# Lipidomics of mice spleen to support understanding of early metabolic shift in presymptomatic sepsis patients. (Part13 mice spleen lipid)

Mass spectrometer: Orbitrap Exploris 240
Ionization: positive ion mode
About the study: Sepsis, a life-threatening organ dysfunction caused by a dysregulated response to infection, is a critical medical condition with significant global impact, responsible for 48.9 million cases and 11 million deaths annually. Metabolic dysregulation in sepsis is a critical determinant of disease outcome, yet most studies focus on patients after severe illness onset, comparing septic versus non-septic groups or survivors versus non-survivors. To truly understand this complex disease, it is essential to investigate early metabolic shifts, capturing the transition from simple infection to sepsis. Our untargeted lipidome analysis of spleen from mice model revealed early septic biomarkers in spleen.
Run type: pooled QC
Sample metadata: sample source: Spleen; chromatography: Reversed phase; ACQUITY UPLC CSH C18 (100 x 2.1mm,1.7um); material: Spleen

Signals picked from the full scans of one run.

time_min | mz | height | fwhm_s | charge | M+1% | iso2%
5.63 | 788.269 | 5.5e6 | 5 | 1 | 68 | 55
5.63 | 926.251 | 3.1e6 | 7 | 1 | 86 | 83
5.63 | 759.204 | 7.6e5 | 5 | 1 | 78 | 63
5.67 | 933.127 | 2.7e6 | 6 | 1 | 85 | 86
5.67 | 640.232 | 1.3e6 | 7 | 1 | 56 | 38
5.67 | 674.165 | 5.8e5 | 6 | 1 | 50 | -
5.68 | 878.160 | 2.3e6 | 5 | 1 | 79 | 43
5.68 | 917.150 | 2.0e6 | 6 | - | - | -
5.68 | 918.149 | 2.0e6 | 6 | 1 | 91 | 50
5.68 | 672.165 | 1.3e6 | 12 | - | - | -
5.68 | 1000.268 | 1.2e6 | 7 | 1 | 91 | 85
5.68 | 938.212 | 6.9e5 | 7 | - | - | -
5.69 | 954.243 | 4.3e6 | 6 | 1 | 87 | 73
5.69 | 877.160 | 2.4e6 | 6 | - | - | -
5.70 | 885.549 | 5.6e5 | 8 | 1 | 47 | -
5.71 | 902.575 | 2.5e6 | 7 | 1 | 52 | 17
5.71 | 726.532 | 7.8e5 | 5 | 1 | 50 | -
5.72 | 698.500 | 1.4e6 | 5 | 1 | 41 | -
5.72 | 852.555 | 5.4e5 | 8 | - | - | -
5.73 | 754.563 | 1.8e6 | 5 | 1 | 49 | -
5.73 | 740.546 | 4.9e5 | 7 | - | - | -
5.74 | 784.513 | 2.3e6 | 7 | 1 | 51 | 16
5.74 | 687.120 | 1.5e6 | 6 | - | - | -
5.74 | 688.118 | 1.1e6 | 4 | - | - | -
5.74 | 835.295 | 9.1e5 | 7 | - | - | -
5.74 | 819.241 | 5.0e5 | 5 | - | - | -
5.75 | 730.538 | 5.2e6 | 9 | 1 | 50 | 14
5.75 | 687.104 | 2.0e6 | 6 | - | - | -
5.75 | 688.102 | 1.6e6 | 6 | - | - | -
5.75 | 299.062 | 1.6e6 | 8 | 1 | 26 | 15
5.75 | 822.147 | 1.3e6 | 5 | 1 | 65 | 61
5.75 | 729.230 | 1.2e6 | 5 | 1 | 57 | -
5.75 | 203.086 | 1.0e6 | 13 | - | - | -
5.75 | 812.524 | 9.0e5 | 7 | 1 | 72 | -
5.75 | 842.152 | 6.6e5 | 7 | - | - | -
5.75 | 360.363 | 5.9e5 | 75 | - | - | -
5.75 | 758.223 | 5.2e5 | 8 | - | - | -
5.75 | 357.067 | 5.1e5 | 5 | - | - | -
5.75 | 712.198 | 5.0e5 | 5 | 1 | 68 | -
5.75 | 821.279 | 4.9e5 | 13 | - | - | -
5.75 | 359.028 | 4.7e5 | 3 | - | - | -
5.76 | 202.078 | 5.7e6 | 12 | 1 | 10 | -
5.76 | 857.129 | 1.7e6 | 5 | 1 | 63 | 68
5.76 | 687.082 | 7.8e5 | 7 | - | - | -
5.76 | 744.197 | 5.9e5 | 6 | - | - | -
5.76 | 268.978 | 5.8e5 | 4 | - | - | -
5.76 | 850.175 | 5.7e5 | 5 | - | - | -
5.76 | 762.507 | 5.5e5 | 7 | 1 | 48 | -
5.77 | 864.231 | 6.3e6 | 6 | 1 | 75 | 67
5.77 | 802.163 | 2.6e6 | 5 | 1 | 73 | 39
5.77 | 728.231 | 1.5e6 | 6 | - | - | -
5.77 | 878.251 | 1.5e6 | 5 | - | - | -
5.77 | 707.112 | 8.5e5 | 9 | 1 | 52 | 61
5.77 | 986.215 | 7.3e5 | 6 | 1 | 73 | 69
5.77 | 843.152 | 6.6e5 | 7 | 1 | 56 | -
5.77 | 804.553 | 5.0e5 | 6 | - | - | -
5.79 | 801.162 | 3.1e6 | 5 | - | - | -
5.79 | 669.156 | 2.1e6 | 9 | 1 | 60 | 77
5.79 | 879.252 | 1.4e6 | 5 | 1 | 62 | 44
5.79 | 841.153 | 8.8e5 | 5 | - | - | -
5.82 | 910.219 | 1.8e6 | 9 | 1 | 73 | -
5.83 | 917.151 | 2.7e6 | 6 | 1 | 86 | 91
5.83 | 700.197 | 6.0e5 | 7 | 1 | 72 | -
5.83 | 881.160 | 4.7e5 | 7 | - | - | -
5.84 | 954.244 | 5.6e6 | 7 | 1 | 95 | 82
5.84 | 934.128 | 3.5e6 | 6 | 1 | 84 | 51
5.84 | 933.127 | 3.5e6 | 7 | - | - | -
5.84 | 877.160 | 2.0e6 | 7 | - | - | -
5.84 | 878.160 | 1.9e6 | 6 | - | - | -
5.84 | 879.160 | 1.8e6 | 6 | - | - | -
5.85 | 788.269 | 2.9e6 | 6 | 1 | 71 | 58
5.85 | 939.211 | 9.9e5 | 6 | - | - | -
5.85 | 938.211 | 9.7e5 | 6 | - | - | -
5.86 | 689.560 | 1.6e6 | 6 | 1 | 47 | -
5.86 | 640.231 | 7.8e5 | 8 | - | - | -
5.87 | 653.230 | 5.5e5 | 5 | - | - | -
5.88 | 445.120 | 5.4e6 | 7 | 1 | 39 | 24
5.88 | 355.070 | 3.3e6 | 6 | 1 | 24 | -
5.88 | 647.144 | 2.1e6 | 5 | 1 | 56 | 51
5.88 | 668.263 | 2.0e6 | 5 | 1 | 62 | -
5.88 | 741.195 | 1.7e6 | 7 | 1 | 73 | 63
5.88 | 810.528 | 1.0e6 | 10 | 1 | 50 | -
5.88 | 520.140 | 7.1e5 | 5 | - | - | -
5.88 | 781.187 | 5.4e5 | 7 | - | - | -
5.88 | 878.574 | 4.9e5 | 7 | - | - | -
5.89 | 832.294 | 2.5e6 | 6 | 1 | 75 | 54
5.89 | 429.089 | 7.5e5 | 6 | - | - | -
5.89 | 225.043 | 7.4e5 | 7 | - | - | -
5.89 | 797.163 | 6.6e5 | 7 | - | - | -
5.89 | 631.172 | 6.3e5 | 3 | 1 | 54 | -
5.89 | 798.164 | 5.7e5 | 5 | - | - | -
5.92 | 804.265 | 3.2e6 | 6 | 1 | 79 | 59
5.94 | 517.902 | 5.3e5 | 6 | 2 | 64 | -
5.95 | 760.512 | 8.7e5 | 7 | 1 | 59 | -
5.96 | 747.152 | 1.8e6 | 6 | 1 | 55 | -
5.96 | 928.250 | 1.1e6 | 9 | - | - | -
5.97 | 745.154 | 2.4e6 | 6 | - | - | -
5.97 | 767.135 | 1.6e6 | 6 | 1 | 72 | 62
5.98 | 783.110 | 3.5e6 | 6 | 1 | 63 | 64
5.98 | 804.227 | 3.2e6 | 7 | 1 | 75 | 61
5.98 | 746.154 | 1.9e6 | 6 | - | - | -
5.98 | 788.197 | 8.2e5 | 4 | 1 | 76 | -
5.99 | 818.242 | 3.3e6 | 6 | 1 | 67 | 65
5.99 | 698.274 | 1.7e6 | 7 | 1 | 58 | 42
5.99 | 577.126 | 1.7e6 | 5 | 1 | 59 | 35
6.00 | 673.241 | 1.5e6 | 8 | 1 | 40 | 17
6.01 | 1000.268 | 1.0e6 | 7 | 1 | 78 | 74
6.03 | 1000.195 | 1.1e6 | 7 | 1 | 79 | 74
6.04 | 972.164 | 2.4e6 | 7 | 1 | 91 | 90
6.06 | 730.245 | 2.3e6 | 3 | 1 | 65 | 46
6.06 | 1028.227 | 1.3e6 | 7 | 1 | 94 | 84
6.07 | 723.143 | 3.6e6 | 3 | 1 | 51 | 51
6.07 | 745.261 | 2.1e6 | 17 | - | - | -
6.07 | 744.260 | 2.0e6 | 17 | - | - | -
6.07 | 579.105 | 9.8e5 | 3 | - | - | -
6.07 | 1031.227 | 7.4e5 | 6 | - | - | -
6.07 | 630.191 | 6.6e5 | 7 | - | - | -
6.08 | 670.157 | 7.3e5 | 3 | - | - | -
6.10 | 788.522 | 3.1e6 | 6 | 1 | 70 | -
6.12 | 301.059 | 2.6e6 | 8 | - | - | -
6.12 | 903.262 | 2.3e6 | 3 | - | - | -
6.13 | 225.043 | 6.0e6 | 8 | - | - | -
6.13 | 308.026 | 4.4e6 | 6 | - | - | -
6.13 | 875.177 | 4.4e6 | 8 | - | - | -
6.13 | 859.201 | 4.2e6 | 8 | - | - | -
6.13 | 281.051 | 3.4e6 | 7 | - | - | -
6.13 | 430.089 | 2.2e6 | 6 | - | - | -
6.13 | 283.030 | 1.8e6 | 6 | - | - | -
6.13 | 212.688 | 1.8e6 | 4 | - | - | -
6.14 | 877.262 | 6.9e6 | 9 | - | - | -
6.14 | 852.388 | 6.4e6 | 8 | - | - | -
6.14 | 212.816 | 4.6e6 | 8 | - | - | -
6.14 | 864.267 | 4.3e6 | 10 | - | - | -
6.14 | 223.064 | 4.0e6 | 9 | - | - | -
6.14 | 835.231 | 3.7e6 | 8 | - | - | -
6.14 | 297.082 | 3.7e6 | 6 | - | - | -
6.14 | 836.229 | 3.6e6 | 3 | - | - | -
6.14 | 227.022 | 3.4e6 | 7 | - | - | -
6.14 | 212.810 | 2.6e6 | 4 | - | - | -
6.14 | 628.193 | 2.1e6 | 8 | - | - | -
6.15 | 285.010 | 5.7e6 | 8 | - | - | -
6.15 | 212.559 | 2.8e6 | 8 | - | - | -
6.15 | 884.280 | 2.7e6 | 10 | - | - | -
6.15 | 463.131 | 2.6e6 | 10 | - | - | -
6.15 | 503.108 | 2.3e6 | 10 | - | - | -
6.15 | 213.315 | 2.1e6 | 8 | - | - | -
6.17 | 212.566 | 6.3e6 | 8 | - | - | -
6.17 | 866.264 | 5.7e6 | 6 | 1 | 32 | -
6.17 | 429.089 | 5.6e6 | 8 | - | - | -
6.17 | 865.268 | 4.9e6 | 8 | - | - | -
6.17 | 269.978 | 3.4e6 | 5 | - | - | -
6.17 | 213.065 | 3.3e6 | 8 | - | - | -
6.17 | 341.018 | 2.8e6 | 8 | - | - | -
6.17 | 901.261 | 2.7e6 | 8 | 1 | 81 | -
6.17 | 832.239 | 2.4e6 | 5 | - | - | -
6.17 | 212.937 | 1.5e6 | 8 | - | - | -
6.18 | 858.200 | 5.4e6 | 8 | - | - | -
6.18 | 389.112 | 2.7e6 | 6 | - | - | -
6.19 | 911.312 | 5.1e6 | 10 | 1 | 50 | -
6.19 | 266.999 | 1.6e6 | 7 | - | - | -
6.24 | 842.593 | 9.4e5 | 4 | - | - | -
6.24 | 1000.266 | 8.2e5 | 4 | - | - | -
6.25 | 654.247 | 2.3e6 | 5 | - | - | -
6.25 | 611.188 | 1.4e6 | 7 | - | - | -
6.25 | 656.246 | 1.0e6 | 5 | - | - | -
6.26 | 519.139 | 5.1e6 | 8 | 1 | 45 | -
6.26 | 610.189 | 1.8e6 | 5 | - | - | -
6.26 | 667.178 | 6.0e5 | 8 | - | - | -
6.27 | 609.189 | 2.7e6 | 5 | - | - | -
6.27 | 582.473 | 1.6e6 | 6 | 1 | 40 | -
6.27 | 780.553 | 9.7e5 | 4 | - | - | -
6.27 | 751.583 | 8.4e5 | 4 | - | - | -
6.27 | 763.182 | 7.4e5 | 10 | - | - | -
6.27 | 522.138 | 6.2e5 | 5 | - | - | -
6.29 | 723.143 | 7.3e6 | 9 | 1 | 63 | 56
6.29 | 708.169 | 2.4e6 | 8 | - | - | -
6.29 | 709.168 | 1.9e6 | 7 | - | - | -
6.29 | 669.156 | 8.3e5 | 5 | 1 | 57 | -
6.30 | 758.276 | 2.5e6 | 7 | - | - | -
6.30 | 727.234 | 1.4e6 | 5 | - | - | -
6.30 | 716.229 | 1.2e6 | 6 | 1 | 44 | -
6.30 | 1043.279 | 6.3e5 | 13 | - | - | -
6.30 | 718.538 | 6.3e5 | 5 | - | - | -
6.30 | 771.139 | 6.2e5 | 6 | - | - | -
6.30 | 769.280 | 5.2e5 | 3 | - | - | -
6.30 | 770.281 | 4.9e5 | 5 | - | - | -
6.31 | 563.074 | 5.0e6 | 6 | - | - | -
6.31 | 564.075 | 3.2e6 | 5 | - | - | -
6.31 | 565.073 | 2.4e6 | 5 | 1 | 40 | -
6.31 | 759.277 | 2.2e6 | 6 | 1 | 57 | -
6.31 | 475.004 | 1.7e6 | 7 | 1 | 38 | 36
6.31 | 655.195 | 1.5e6 | 7 | 1 | 56 | -
6.31 | 612.163 | 7.6e5 | 8 | - | - | -
6.31 | 464.131 | 5.2e5 | 5 | - | - | -
6.32 | 579.106 | 4.0e6 | 7 | 1 | 58 | 37
6.32 | 1042.278 | 5.9e5 | 10 | - | - | -
6.33 | 968.260 | 3.8e6 | 8 | 1 | 86 | 84
6.33 | 728.231 | 3.4e6 | 5 | 1 | 59 | -
6.33 | 734.242 | 2.2e6 | 8 | 1 | 32 | -
6.33 | 729.122 | 2.0e6 | 6 | 1 | 64 | 53
